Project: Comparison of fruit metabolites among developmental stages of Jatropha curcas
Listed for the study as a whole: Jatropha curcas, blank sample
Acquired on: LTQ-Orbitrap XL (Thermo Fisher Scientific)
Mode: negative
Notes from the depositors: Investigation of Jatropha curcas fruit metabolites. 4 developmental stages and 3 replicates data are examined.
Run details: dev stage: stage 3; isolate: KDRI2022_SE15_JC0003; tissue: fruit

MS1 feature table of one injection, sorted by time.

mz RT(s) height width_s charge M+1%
657.584 1264 1.8e5 18 2 65
1143.126 1264 1.3e5 18 - -
1407.583 1264 1.2e5 32 - -
501.520 1264 1.1e5 25 2 74
465.008 1264 1.0e5 21 - -
648.579 1264 6.7e4 14 2 66
763.041 1264 6.7e4 34 - -
577.179 1264 6.6e4 25 - -
456.014 1266 3.2e5 34 2 58
1141.622 1266 3.1e5 22 2 84
1188.039 1266 1.5e5 11 - -
898.194 1266 9.1e4 52 2 81
1136.581 1266 8.5e4 7 - -
1350.766 1266 7.4e4 11 - -
447.008 1266 7.3e4 38 - -
199.070 1266 6.6e4 18 - -
166.998 1268 3.0e5 38 - -
1289.759 1268 1.6e5 27 3 172
1291.097 1268 1.3e5 20 - -
585.007 1268 1.3e5 18 2 67
968.109 1268 1.2e5 30 - -
1133.620 1268 1.1e5 39 - -
584.511 1268 9.1e4 29 - -
967.139 1268 9.1e4 36 - -
1279.089 1268 8.8e4 29 - -
179.059 1268 8.4e4 43 - -
1445.110 1268 7.2e4 18 - -
509.223 1269 2.0e5 9 1 30
1452.610 1269 1.7e5 29 1 28
1283.757 1269 1.2e5 25 - -
1441.611 1269 1.1e5 12 - -
1432.603 1269 7.7e4 18 - -
451.012 1269 7.3e4 41 - -
485.035 1269 7.0e4 30 - -
968.572 1271 7.3e5 29 - -
1284.424 1271 2.7e5 12 - -
1397.569 1271 2.5e5 14 - -
1407.080 1271 2.2e5 29 - -
1142.625 1271 1.9e5 25 - -
823.076 1271 1.5e5 9 - -
300.998 1271 1.4e5 34 - -
877.083 1271 1.4e5 9 2 85
452.531 1271 7.6e4 50 - -
905.068 1271 7.3e4 32 - -
1077.052 1271 7.1e4 32 1 102
1408.586 1271 6.6e4 36 - -
1451.104 1273 2.8e5 20 2 123
393.547 1273 2.7e5 16 - -
1343.108 1273 2.4e5 9 2 85
983.098 1273 2.3e5 11 1 41
1352.113 1273 2.1e5 9 2 122
1290.762 1273 1.9e5 21 - -
940.552 1273 1.6e5 12 - -
967.124 1273 1.4e5 34 1 42
1361.119 1273 1.4e5 11 2 168
447.002 1273 7.4e4 9 - -
1418.097 1273 7.1e4 20 - -
933.051 1275 5.4e5 36 1 29
1443.603 1275 4.8e5 32 1 22
953.089 1275 1.5e5 9 - -
967.010 1275 1.5e5 38 1 59
442.017 1275 1.3e5 25 2 51
449.202 1275 1.2e5 9 - -
1285.092 1275 1.1e5 22 - -
437.025 1275 8.3e4 45 2 54
1272.080 1275 6.7e4 29 3 152
1442.099 1276 6.5e5 30 2 138
967.031 1276 3.2e5 23 - -
937.094 1276 2.1e5 7 1 45
1305.765 1276 1.6e5 14 - -
468.043 1276 1.5e5 11 2 51
1284.758 1276 1.2e5 32 - -
1277.751 1276 1.1e5 14 3 115
949.011 1276 9.4e4 39 - -
931.006 1276 8.7e4 43 1 53
1305.094 1276 8.4e4 32 - -
1290.428 1278 2.0e5 27 - -
1132.616 1278 1.3e5 38 - -
1398.574 1278 1.2e5 25 - -
941.054 1278 1.0e5 27 - -
1453.112 1278 1.0e5 29 - -
1399.069 1278 7.9e4 16 - -
1299.425 1278 7.7e4 25 3 169
1415.083 1280 6.0e5 30 2 139
393.046 1280 5.4e5 20 1 8
1284.090 1280 2.0e5 21 - -
1306.098 1280 1.1e5 18 - -
967.000 1280 8.5e4 38 - -
1406.075 1282 2.0e5 20 2 126
1111.110 1282 1.8e5 16 1 57
555.051 1282 1.8e5 14 2 43
913.035 1282 1.2e5 39 1 58
949.095 1282 1.1e5 32 - -
985.054 1282 1.0e5 18 2 88
948.995 1282 8.9e4 36 - -
1408.080 1282 8.1e4 32 - -
854.093 1282 8.0e4 40 - -
1397.067 1284 1.9e5 16 1 112
1305.429 1284 1.2e5 20 1 63
1030.063 1284 1.2e5 32 - -
